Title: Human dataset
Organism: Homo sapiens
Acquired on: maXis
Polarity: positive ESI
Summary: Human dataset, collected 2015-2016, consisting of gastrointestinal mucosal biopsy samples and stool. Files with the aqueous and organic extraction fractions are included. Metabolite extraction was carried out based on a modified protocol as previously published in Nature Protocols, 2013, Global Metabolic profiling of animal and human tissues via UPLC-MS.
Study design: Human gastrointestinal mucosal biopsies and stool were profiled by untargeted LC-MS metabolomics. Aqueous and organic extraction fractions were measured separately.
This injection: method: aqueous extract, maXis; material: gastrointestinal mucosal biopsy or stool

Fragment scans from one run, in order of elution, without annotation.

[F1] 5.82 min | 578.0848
BEGIN PEAKS
102.0681 <74.1>
111.0721 <16.8>
120.0788 <22.2>
124.0807 <69.1>
131.0610 <44.3>
133.0860 <100.0>
142.9331 <17.7>
144.0788 <22.2>
146.0942 <64.6>
155.0988 <27.2>
166.0839 <16.8>
168.1100 <30.2>
177.1101 <70.4>
188.1060 <24.2>
196.0878 <42.1>
210.1127 <24.4>
224.1384 <14.9>
232.1491 <15.1>
340.0485 <16.8>
350.8119 <15.3>
450.2363 <19.2>
477.2074 <14.9>
481.2779 <26.8>
512.6033 <14.9>
525.2964 <16.0>
553.0405 <15.3>
576.3156 <19.0>
576.5632 <15.1>
END PEAKS

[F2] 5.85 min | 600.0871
BEGIN PEAKS
102.0667 <42.6>
111.0719 <31.6>
115.0741 <27.7>
124.0802 <22.8>
131.0603 <26.5>
133.0867 <100.0>
136.0744 <36.9>
144.0764 <72.4>
146.0956 <77.6>
152.0617 <38.3>
155.0975 <53.5>
166.0925 <68.2>
174.0717 <51.9>
175.0476 <23.0>
175.0914 <38.9>
177.1133 <72.6>
188.1045 <28.1>
199.0970 <30.2>
199.1295 <26.3>
210.1151 <28.3>
221.1311 <33.2>
259.1161 <27.2>
437.2346 <28.1>
481.2527 <28.6>
547.7690 <22.8>
598.3279 <28.6>
598.5836 <33.2>
600.0848 <35.7>
END PEAKS

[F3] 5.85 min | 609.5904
BEGIN PEAKS
102.0674 <40.5>
126.0268 <22.3>
129.1042 <19.1>
133.0863 <95.8>
139.0321 <20.6>
144.0750 <100.0>
146.0921 <24.4>
159.0888 <17.8>
166.0894 <64.8>
168.1049 <21.7>
177.1127 <65.8>
188.1024 <35.5>
195.1191 <19.1>
210.1125 <30.1>
221.1343 <32.3>
227.0829 <25.3>
254.1432 <36.9>
265.1641 <30.4>
277.0895 <27.8>
287.1437 <23.6>
375.2124 <18.2>
437.2340 <19.3>
481.2603 <28.2>
537.7911 <25.5>
551.3035 <22.3>
598.3280 <18.9>
609.5892 <22.7>
END PEAKS

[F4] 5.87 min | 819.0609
BEGIN PEAKS
110.0710 <32.3>
120.0809 <40.2>
121.0837 <8.0>
136.0764 <11.4>
157.0945 <10.8>
171.1121 <24.6>
173.1213 <8.1>
185.0938 <11.1>
199.1080 <37.5>
200.1068 <7.8>
209.1026 <13.6>
221.1129 <25.7>
231.0927 <9.7>
248.1145 <8.1>
282.1427 <27.1>
283.1475 <8.0>
300.1537 <23.9>
318.1643 <100.0>
319.1669 <26.4>
337.1941 <20.6>
338.1932 <13.0>
348.1996 <8.3>
365.1908 <21.6>
408.2387 <15.5>
436.2298 <22.2>
465.2370 <19.5>
622.3000 <12.9>
813.3911 <9.2>
END PEAKS

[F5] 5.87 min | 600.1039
BEGIN PEAKS
102.0691 <81.0>
111.0726 <20.4>
120.0809 <24.9>
124.0799 <25.5>
133.0864 <100.0>
134.0875 <20.8>
136.0721 <16.2>
144.0749 <22.3>
146.0939 <33.4>
155.0972 <26.6>
159.1039 <17.5>
166.0893 <35.3>
175.0940 <18.5>
177.1101 <64.7>
183.8526 <14.7>
205.0728 <13.8>
207.7892 <14.1>
218.0996 <21.3>
221.1387 <20.8>
240.1095 <19.8>
280.0926 <20.0>
339.2132 <14.0>
383.1061 <16.0>
439.2608 <15.8>
481.2341 <14.9>
560.8149 <14.0>
598.5837 <27.2>
600.0970 <17.9>
END PEAKS

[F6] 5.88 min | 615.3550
BEGIN PEAKS
102.0662 <34.6>
110.0705 <31.1>
124.0806 <39.4>
133.0876 <100.0>
134.0853 <39.1>
136.0730 <23.6>
144.0757 <46.6>
145.0836 <14.3>
146.0959 <37.8>
155.1000 <29.0>
156.1003 <15.4>
166.0918 <17.9>
177.1114 <60.6>
188.1021 <29.8>
199.1298 <20.7>
212.1312 <18.6>
218.1040 <17.5>
221.1145 <16.7>
261.1285 <14.6>
331.1674 <22.3>
349.1868 <20.5>
365.1492 <19.2>
393.2030 <17.6>
437.2254 <19.7>
526.2886 <16.5>
569.3085 <19.2>
571.3056 <15.5>
600.0786 <18.9>
END PEAKS

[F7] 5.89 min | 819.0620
BEGIN PEAKS
110.0709 <36.8>
120.0811 <21.2>
136.0743 <12.6>
157.0990 <10.0>
164.1171 <7.0>
171.1114 <42.1>
181.1087 <10.3>
199.1080 <49.2>
200.1081 <7.0>
209.1039 <18.6>
210.1099 <8.0>
213.0879 <8.1>
221.1132 <23.9>
266.1250 <9.5>
282.1460 <18.2>
300.1550 <20.1>
318.1652 <100.0>
319.1673 <21.6>
337.1945 <29.7>
338.1985 <7.8>
365.1917 <33.4>
408.2336 <14.1>
409.2403 <6.6>
436.2321 <20.9>
465.2319 <12.6>
622.2828 <8.3>
812.7279 <6.8>
813.0522 <6.6>
END PEAKS

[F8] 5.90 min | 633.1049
BEGIN PEAKS
102.0684 <19.3>
124.0780 <31.1>
131.0577 <17.9>
133.0851 <70.6>
137.0634 <26.0>
144.0770 <64.6>
146.0931 <28.5>
152.0613 <13.1>
166.0894 <51.2>
168.1070 <11.8>
177.1120 <100.0>
178.1137 <15.5>
188.1021 <27.9>
196.0845 <12.8>
210.1126 <14.0>
221.1391 <15.7>
232.1282 <25.0>
254.1377 <14.2>
349.1803 <15.2>
393.2000 <13.1>
394.2111 <11.9>
437.2461 <13.2>
481.2575 <12.4>
482.2636 <12.2>
613.3378 <16.4>
631.5818 <23.3>
633.1008 <60.0>
END PEAKS

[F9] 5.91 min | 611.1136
BEGIN PEAKS
102.0677 <31.2>
117.0938 <11.5>
124.0782 <16.1>
132.0558 <12.0>
133.0868 <100.0>
134.0864 <12.3>
136.0760 <14.0>
144.0758 <19.6>
144.0965 <15.6>
146.0428 <11.5>
146.0921 <33.4>
155.0986 <18.8>
161.0418 <16.8>
163.0305 <11.4>
166.0871 <29.6>
177.1113 <46.4>
188.1014 <18.5>
207.7893 <11.1>
209.1091 <13.4>
240.1236 <11.7>
245.0899 <12.3>
266.1232 <15.0>
331.1804 <16.7>
348.1664 <15.3>
433.1136 <11.7>
449.2442 <11.5>
552.2590 <13.4>
609.3309 <12.4>
END PEAKS

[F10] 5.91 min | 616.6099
BEGIN PEAKS
102.0678 <55.5>
110.0707 <77.6>
120.0526 <26.3>
120.0825 <61.4>
124.0809 <74.4>
133.0860 <60.1>
146.0913 <29.2>
166.0860 <42.5>
168.1052 <59.4>
171.1221 <40.6>
173.0929 <29.5>
177.1123 <100.0>
181.1065 <29.2>
188.1040 <38.3>
196.0870 <50.3>
210.1014 <34.7>
215.1408 <33.4>
283.1739 <27.0>
300.1483 <28.2>
305.1555 <29.9>
318.1630 <31.8>
402.1718 <26.6>
413.9736 <27.0>
437.2408 <29.9>
439.2360 <26.6>
504.2564 <32.2>
587.2269 <26.6>
611.3159 <32.5>
END PEAKS

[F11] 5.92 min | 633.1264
BEGIN PEAKS
102.0684 <52.1>
115.0724 <8.8>
120.0833 <10.7>
124.0809 <38.7>
131.0628 <9.8>
133.0864 <100.0>
134.0893 <11.5>
144.0778 <21.9>
144.1089 <7.8>
146.0925 <32.2>
155.0975 <20.4>
166.0876 <16.0>
175.0956 <7.9>
176.0981 <10.6>
177.1128 <67.3>
178.1156 <11.2>
188.1052 <8.8>
190.1235 <12.6>
210.1175 <19.3>
221.1389 <16.6>
284.1360 <9.6>
309.1927 <10.5>
417.2170 <8.5>
481.2610 <10.2>
569.3200 <9.0>
579.3064 <9.4>
613.3379 <9.5>
631.5988 <9.0>
END PEAKS

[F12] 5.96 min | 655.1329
BEGIN PEAKS
89.0592 <9.7>
102.0669 <54.5>
110.0704 <8.7>
111.0730 <15.9>
124.0805 <51.4>
131.0693 <6.6>
133.0868 <100.0>
144.0782 <27.9>
146.0941 <30.8>
155.0981 <22.7>
156.1034 <8.3>
166.0898 <16.7>
168.1061 <8.5>
174.0735 <6.6>
175.0923 <14.0>
177.1112 <45.7>
178.1161 <9.3>
188.1039 <26.0>
191.7699 <6.9>
221.1403 <11.1>
227.1038 <6.9>
243.1214 <6.4>
277.1005 <6.4>
403.9140 <6.8>
437.2330 <7.8>
595.3251 <6.6>
652.1009 <9.3>
653.0854 <8.0>
END PEAKS

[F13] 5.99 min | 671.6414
BEGIN PEAKS
102.0677 <46.2>
110.0725 <15.4>
111.0761 <17.6>
124.0805 <38.0>
133.0857 <100.0>
134.0870 <12.2>
137.0605 <10.7>
144.0767 <66.5>
146.0923 <45.0>
152.0534 <11.4>
155.1024 <24.7>
166.0897 <21.4>
167.0897 <11.4>
168.1066 <12.3>
175.0939 <17.2>
177.1112 <49.5>
188.1012 <23.9>
190.1161 <19.3>
195.1164 <10.9>
210.1182 <23.7>
213.0870 <10.8>
221.1365 <28.5>
233.0680 <12.9>
254.1364 <10.8>
276.1583 <17.7>
525.2935 <10.9>
569.3129 <14.7>
595.3389 <13.3>
END PEAKS

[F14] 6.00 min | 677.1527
BEGIN PEAKS
102.0675 <40.5>
111.0713 <7.5>
113.0574 <8.1>
117.0888 <8.6>
124.0796 <32.6>
131.0657 <10.0>
133.0853 <100.0>
134.0886 <9.5>
144.0758 <31.4>
146.0919 <23.2>
152.0575 <9.3>
155.0992 <23.9>
159.1001 <8.0>
160.0426 <6.6>
166.0900 <19.1>
168.1087 <7.4>
175.0948 <13.7>
177.1114 <57.6>
188.1018 <11.2>
199.0949 <6.5>
210.1138 <12.7>
221.1349 <12.2>
232.1295 <7.4>
235.7944 <8.4>
243.1271 <6.3>
460.2702 <6.4>
479.2368 <7.6>
657.3622 <6.8>
END PEAKS

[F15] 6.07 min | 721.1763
BEGIN PEAKS
102.0680 <43.3>
113.0576 <7.1>
117.0921 <13.8>
124.0804 <49.4>
129.1010 <6.3>
131.0598 <9.0>
133.0860 <100.0>
134.0905 <9.5>
135.0950 <6.8>
137.0615 <11.1>
144.0773 <26.9>
146.0926 <33.6>
155.0983 <22.6>
159.1000 <7.5>
166.0907 <19.2>
168.1047 <12.1>
175.0974 <11.1>
177.1122 <51.5>
188.1023 <16.3>
199.1244 <7.2>
210.1152 <16.5>
221.1362 <23.6>
232.1246 <12.2>
233.0661 <6.1>
254.1423 <8.5>
265.1646 <9.8>
331.1719 <5.4>
353.1799 <6.2>
END PEAKS

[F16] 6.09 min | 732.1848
BEGIN PEAKS
102.0675 <52.1>
111.0699 <7.3>
117.0899 <7.9>
124.0807 <61.1>
131.0665 <9.0>
133.0867 <100.0>
134.0897 <11.7>
144.0782 <39.8>
146.0935 <51.9>
151.0586 <8.5>
155.0986 <24.6>
159.1027 <8.8>
166.0900 <38.2>
168.1047 <14.3>
175.0945 <17.8>
177.1122 <79.7>
188.1017 <25.8>
192.0975 <7.4>
196.0845 <9.9>
199.1257 <8.7>
210.1137 <24.0>
221.1350 <18.1>
232.1306 <8.5>
265.1612 <8.3>
569.3024 <9.0>
613.3307 <7.7>
622.0219 <7.9>
730.4034 <12.6>
END PEAKS

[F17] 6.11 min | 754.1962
BEGIN PEAKS
102.0679 <30.7>
117.0931 <5.5>
124.0805 <27.2>
129.1009 <8.0>
131.0675 <5.2>
133.0859 <100.0>
134.0893 <9.5>
144.0762 <23.6>
146.0938 <23.8>
155.0991 <16.0>
159.0992 <7.8>
166.0886 <18.7>
168.1060 <12.7>
175.0966 <10.2>
177.1113 <46.2>
178.1157 <8.2>
188.1022 <17.8>
190.1182 <6.1>
199.1247 <6.9>
210.1162 <14.9>
212.1358 <5.3>
221.1352 <13.2>
254.1389 <12.7>
265.1661 <9.0>
279.8179 <7.0>
331.1675 <6.2>
752.4083 <6.2>
752.6688 <6.7>
END PEAKS

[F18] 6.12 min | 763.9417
BEGIN PEAKS
102.0678 <49.8>
120.0813 <7.9>
124.0808 <52.1>
131.0671 <7.9>
133.0862 <100.0>
134.0886 <7.1>
137.0596 <7.2>
139.0303 <7.0>
144.0772 <28.1>
146.0938 <42.3>
155.0985 <20.9>
166.0891 <31.7>
168.1067 <16.1>
175.0966 <14.2>
177.1116 <75.2>
178.1148 <9.7>
188.1018 <12.6>
199.1242 <9.7>
210.1134 <24.0>
219.1210 <8.3>
221.1370 <28.3>
232.1281 <12.2>
235.7906 <7.4>
254.1391 <9.5>
265.1550 <8.0>
276.1559 <6.9>
375.2022 <7.5>
613.3372 <6.8>
END PEAKS

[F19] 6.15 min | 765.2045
BEGIN PEAKS
102.0674 <57.7>
117.0916 <10.7>
124.0804 <50.6>
129.1030 <8.4>
131.0623 <11.5>
133.0859 <100.0>
134.0900 <9.7>
137.0638 <8.2>
139.0596 <7.8>
143.0663 <10.8>
144.0766 <34.4>
146.0941 <32.9>
152.0577 <9.8>
155.0987 <24.9>
166.0892 <35.9>
175.0919 <10.0>
177.1119 <70.0>
188.1017 <13.9>
210.1146 <19.4>
212.1358 <7.3>
215.1407 <7.3>
221.1387 <19.4>
232.1273 <11.7>
235.7868 <10.5>
254.1430 <9.5>
419.2218 <7.0>
613.3349 <8.7>
762.4235 <8.8>
END PEAKS

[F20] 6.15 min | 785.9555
BEGIN PEAKS
102.0680 <47.6>
113.0603 <6.1>
117.0906 <7.0>
124.0800 <51.1>
131.0706 <7.8>
133.0858 <100.0>
134.0899 <7.4>
137.0647 <6.5>
144.0762 <43.2>
146.0933 <41.8>
147.0970 <7.4>
155.0980 <22.6>
157.0880 <6.8>
159.0990 <6.9>
166.0887 <33.5>
168.1046 <14.4>
177.1115 <75.5>
188.1032 <22.1>
199.1258 <10.5>
210.1152 <21.2>
221.1366 <19.8>
232.1282 <11.2>
235.7919 <6.2>
254.1393 <9.1>
265.1638 <11.7>
393.2081 <6.5>
595.3243 <6.5>
745.4071 <10.3>
END PEAKS

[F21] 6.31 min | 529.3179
BEGIN PEAKS
102.0676 <52.2>
124.0811 <40.6>
131.0611 <13.5>
133.0861 <100.0>
137.0635 <9.4>
139.0324 <15.9>
139.0492 <12.5>
144.0772 <16.7>
145.0183 <10.1>
146.0921 <21.0>
152.0584 <26.8>
155.0989 <15.3>
166.0878 <13.0>
168.1078 <10.5>
174.0711 <26.2>
177.1118 <54.3>
188.1012 <9.7>
196.0859 <14.7>
210.1128 <8.8>
218.0989 <11.4>
221.1365 <10.6>
233.0695 <18.1>
251.0745 <8.4>
277.0952 <15.5>
393.2104 <8.3>
437.2337 <8.8>
481.2569 <10.6>
525.2893 <10.5>
END PEAKS

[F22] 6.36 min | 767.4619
BEGIN PEAKS
102.0677 <60.6>
117.0905 <16.2>
124.0813 <58.8>
129.1008 <14.9>
131.0596 <14.7>
133.0864 <100.0>
139.0325 <15.7>
144.0767 <64.7>
146.0947 <33.0>
152.0600 <14.5>
155.0966 <21.2>
166.0888 <58.2>
168.1069 <23.3>
174.0717 <20.7>
175.0898 <20.8>
177.1109 <88.7>
188.1027 <49.8>
190.1182 <13.0>
204.0680 <14.5>
210.1129 <26.5>
221.1364 <25.0>
232.1287 <30.5>
254.1390 <22.1>
298.1689 <13.8>
375.1986 <12.2>
435.2315 <12.7>
701.3911 <12.6>
765.1652 <14.1>
END PEAKS

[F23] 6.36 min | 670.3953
BEGIN PEAKS
102.0682 <41.1>
113.0585 <11.6>
124.0808 <47.0>
133.0856 <97.0>
137.0589 <12.1>
144.0774 <77.8>
146.0932 <34.7>
152.0604 <11.7>
166.0885 <46.9>
168.1053 <18.8>
174.0705 <11.3>
177.1119 <100.0>
178.1167 <12.1>
188.1015 <41.3>
190.1167 <11.0>
210.1152 <35.3>
221.1363 <22.3>
232.1280 <28.0>
233.0684 <20.2>
235.7923 <18.8>
254.1389 <16.9>
277.0924 <14.5>
331.1721 <11.7>
481.2611 <11.9>
525.2827 <11.4>
613.3376 <12.7>
626.3466 <11.2>
657.3677 <23.2>
END PEAKS

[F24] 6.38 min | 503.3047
BEGIN PEAKS
102.0675 <39.5>
124.0814 <22.8>
133.0863 <100.0>
137.0599 <21.5>
139.0499 <15.7>
144.0788 <25.4>
145.0167 <21.6>
146.0940 <14.3>
152.0608 <20.3>
155.0659 <15.0>
155.0968 <14.5>
160.0426 <23.2>
161.0457 <20.6>
163.0243 <14.7>
166.0884 <15.5>
174.0730 <34.6>
177.1111 <22.0>
183.0608 <15.8>
189.0461 <24.2>
196.0847 <37.5>
207.0563 <16.5>
218.0966 <22.7>
227.1001 <14.6>
233.0707 <28.6>
251.0786 <20.5>
350.1785 <15.3>
381.1989 <15.4>
469.7577 <17.3>
END PEAKS

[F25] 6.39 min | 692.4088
BEGIN PEAKS
102.0684 <31.6>
124.0798 <55.8>
133.0861 <100.0>
134.0907 <18.8>
139.0341 <12.5>
144.0768 <84.4>
146.0945 <31.6>
155.0972 <16.1>
166.0889 <62.1>
168.1054 <18.1>
174.0723 <17.8>
175.0884 <18.6>
177.1117 <86.2>
188.1012 <52.1>
190.1187 <20.1>
199.0941 <14.7>
210.1124 <32.5>
221.1353 <29.5>
232.1272 <21.2>
233.0676 <15.7>
243.1179 <13.7>
262.1227 <14.8>
265.1678 <12.2>
331.1717 <13.9>
437.2340 <12.2>
523.2708 <13.1>
525.2883 <14.1>
569.3101 <16.4>
END PEAKS

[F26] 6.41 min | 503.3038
BEGIN PEAKS
102.0680 <34.8>
133.0853 <100.0>
138.0313 <24.2>
139.0497 <21.1>
145.0204 <23.2>
146.0945 <24.4>
160.0447 <24.4>
161.0690 <22.8>
166.0904 <27.2>
168.1054 <19.0>
174.0722 <44.6>
177.1123 <37.4>
189.0438 <22.3>
196.0836 <39.8>
218.1003 <20.2>
221.1344 <24.0>
232.1310 <22.1>
233.0662 <34.3>
240.1093 <25.1>
243.1165 <19.4>
277.0969 <27.7>
284.1349 <21.1>
347.1626 <22.0>
381.6938 <19.7>
393.2164 <27.0>
416.2267 <19.2>
469.2412 <21.4>
491.2635 <21.3>
END PEAKS

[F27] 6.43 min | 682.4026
BEGIN PEAKS
102.0674 <69.7>
124.0814 <51.0>
131.0703 <20.1>
133.0860 <100.0>
144.0766 <61.3>
146.0925 <50.4>
155.0968 <26.4>
157.0861 <15.0>
166.0894 <59.1>
168.1030 <39.0>
177.1120 <90.9>
178.1170 <25.2>
182.0562 <15.4>
188.1049 <18.0>
199.0944 <14.9>
199.1241 <14.9>
210.1153 <19.1>
221.1351 <30.8>
232.1283 <16.7>
233.0698 <14.7>
245.1316 <16.5>
254.1392 <16.5>
265.1636 <17.0>
314.1557 <17.4>
437.2303 <19.0>
622.0275 <45.3>
648.8505 <14.3>
657.3673 <15.3>
END PEAKS

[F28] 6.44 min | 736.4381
BEGIN PEAKS
102.0687 <24.5>
110.0686 <22.1>
124.0789 <35.0>
131.0566 <27.7>
133.0855 <100.0>
134.0911 <18.7>
136.0764 <17.8>
144.0772 <71.8>
146.0926 <34.2>
162.0992 <22.6>
166.0905 <44.4>
175.0821 <30.2>
177.1111 <47.1>
178.1196 <21.7>
188.1032 <24.3>
199.0989 <15.9>
210.1146 <32.5>
221.1371 <16.1>
232.1264 <15.9>
235.7911 <32.8>
254.1405 <17.0>
265.1432 <23.8>
315.1583 <17.0>
393.2071 <15.8>
485.2533 <16.6>
527.2832 <17.0>
613.3395 <20.7>
644.0152 <16.1>
END PEAKS

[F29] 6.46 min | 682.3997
BEGIN PEAKS
102.0686 <59.7>
124.0812 <74.2>
129.1007 <16.8>
133.0866 <100.0>
134.0881 <25.0>
140.0355 <16.8>
144.0748 <50.0>
145.0151 <20.2>
146.0936 <52.0>
155.0978 <29.2>
162.0435 <16.8>
166.0886 <69.8>
174.0746 <17.7>
177.1116 <66.3>
188.1013 <69.9>
190.1215 <22.0>
206.7737 <18.6>
210.1151 <35.0>
221.1357 <22.8>
232.1308 <16.8>
233.0772 <19.8>
243.1253 <15.6>
254.1342 <16.9>
331.1802 <16.0>
505.2758 <15.7>
622.0328 <60.7>
623.0384 <28.2>
679.3969 <17.7>
END PEAKS

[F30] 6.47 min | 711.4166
BEGIN PEAKS
102.0663 <62.4>
110.0721 <33.4>
124.0791 <44.9>
129.1014 <23.1>
133.0853 <100.0>
144.0776 <34.5>
146.0922 <74.4>
149.0816 <25.3>
152.0595 <36.7>
155.1014 <47.3>
166.0875 <64.2>
168.1084 <23.1>
175.0928 <32.0>
177.1128 <89.1>
187.0948 <22.4>
188.1044 <45.8>
196.0820 <36.0>
210.1149 <22.4>
218.0924 <22.5>
221.1303 <28.7>
232.1302 <36.4>
235.7867 <27.3>
254.1413 <23.8>
265.1400 <26.0>
276.1496 <24.0>
277.1003 <24.0>
481.2510 <31.4>
525.2903 <30.5>
END PEAKS
